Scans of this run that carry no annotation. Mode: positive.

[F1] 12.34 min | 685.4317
111.119|23
169.048|29
425.254|25
465.244|40
577.371|100
578.374|39
682.580|23
683.454|28
683.637|23
685.433|92

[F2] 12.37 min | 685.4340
179.039|33
284.295|30
353.121|30
427.260|64
465.241|27
577.368|96
682.629|34
683.433|27
683.533|34
685.426|100

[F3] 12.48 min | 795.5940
184.075|33
279.082|22
574.341|35
575.337|20
686.461|36
791.558|19
792.594|50
793.494|24
793.602|64
795.598|100

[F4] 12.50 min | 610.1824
149.045|39
221.084|43
239.094|41
266.999|45
281.051|34
285.011|66
299.062|60
355.071|100
356.071|25
610.183|71

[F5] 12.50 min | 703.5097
237.078|3
367.136|2
461.242|3
479.261|7
480.262|6
591.385|16
592.387|8
593.391|5
701.551|3
703.507|100

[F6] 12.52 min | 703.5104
349.119|2
367.135|3
461.252|2
479.262|12
480.265|3
517.314|2
591.387|28
592.390|10
593.393|3
703.512|100

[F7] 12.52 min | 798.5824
184.072|8
214.153|8
299.192|6
427.332|5
466.813|6
686.464|19
687.458|11
742.507|5
795.565|6
798.585|100

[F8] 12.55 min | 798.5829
122.097|8
184.072|7
556.327|8
574.332|9
612.378|5
686.461|16
687.461|8
795.517|8
795.661|5
798.588|100

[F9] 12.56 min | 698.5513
235.059|10
253.074|11
309.137|10
327.145|12
439.273|15
461.259|11
479.264|38
591.388|100
592.404|9
695.524|9

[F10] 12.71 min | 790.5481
122.097|15
124.090|10
128.109|100
129.110|7
130.161|22
131.160|6
607.401|8
663.460|8
664.477|11
790.539|5

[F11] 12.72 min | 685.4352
685.441|100

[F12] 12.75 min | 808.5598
146.096|6
146.120|100
147.095|9
148.113|18
150.130|39
151.129|9
215.096|6
769.379|7
805.545|8
808.556|6

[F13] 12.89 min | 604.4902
306.315|64
324.326|37
362.268|100
363.283|81
537.398|86
601.391|27
601.473|24
602.471|55
602.527|33

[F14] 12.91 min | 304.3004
91.055|8
107.072|7
172.111|3
212.237|21
213.242|8
304.304|100

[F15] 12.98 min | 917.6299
289.105|7
323.116|7
351.109|19
407.173|7
639.271|8
857.617|18
858.610|9
914.666|14
915.673|15
917.630|100

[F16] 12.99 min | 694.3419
597.246|6
637.287|11
652.456|4
653.317|100
654.318|43
655.317|48
655.438|4
656.320|21
657.319|4
692.558|4

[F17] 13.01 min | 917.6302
305.102|13
323.110|7
333.098|7
351.111|12
352.117|6
407.171|12
805.503|12
858.616|11
914.660|13
917.630|100

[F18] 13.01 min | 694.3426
323.318|10
637.283|9
638.284|9
639.278|12
653.316|100
654.315|47
654.380|9
655.315|39
656.315|33
691.437|9

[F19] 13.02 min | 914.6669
289.105|21
333.093|24
351.106|47
407.172|54
745.490|27
805.507|28
857.607|100
858.618|22
912.647|38
914.666|78

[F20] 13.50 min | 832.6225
172.114|13
249.080|11
285.098|10
668.629|13
719.464|24
828.646|14
829.573|10
829.651|11
830.626|12
832.618|100

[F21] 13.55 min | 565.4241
282.280|5
282.314|5
310.310|11
563.403|7
565.423|100

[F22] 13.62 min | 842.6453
189.090|31
235.104|32
279.088|41
297.098|24
305.179|22
673.466|28
733.475|63
785.589|31
786.599|28
842.647|100

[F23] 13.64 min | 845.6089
261.073|5
279.086|18
297.098|19
673.474|8
733.488|8
785.585|8
786.593|8
842.648|11
843.645|15
845.610|100

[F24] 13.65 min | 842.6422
207.100|21
217.083|25
233.091|19
235.101|19
279.088|100
673.455|19
730.523|23
733.486|25
785.592|27
842.648|60

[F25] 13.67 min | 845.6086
207.103|7
233.078|7
279.086|20
297.095|11
673.459|13
733.481|10
785.582|14
842.639|7
843.652|9
845.604|100

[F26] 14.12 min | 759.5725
423.202|6
535.330|15
536.339|5
647.449|24
648.446|12
649.451|6
741.475|5
757.402|6
757.467|6
759.573|100

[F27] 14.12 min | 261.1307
245.116|9
248.120|8
259.122|10
259.170|5
259.205|8
261.133|100

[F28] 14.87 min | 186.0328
101.018|12
102.998|18
116.972|8
121.007|18
145.008|72
145.161|7
152.106|9
163.018|100
164.022|7
181.031|34

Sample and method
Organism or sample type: Tunicata
Acquired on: Bruker Maxis qTOF
Preparation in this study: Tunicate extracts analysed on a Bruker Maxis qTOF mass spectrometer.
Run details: material: tunicate extract; setting: South Africa marine collection; method: Bruker Maxis qTOF
Data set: South African Tunicate Collection
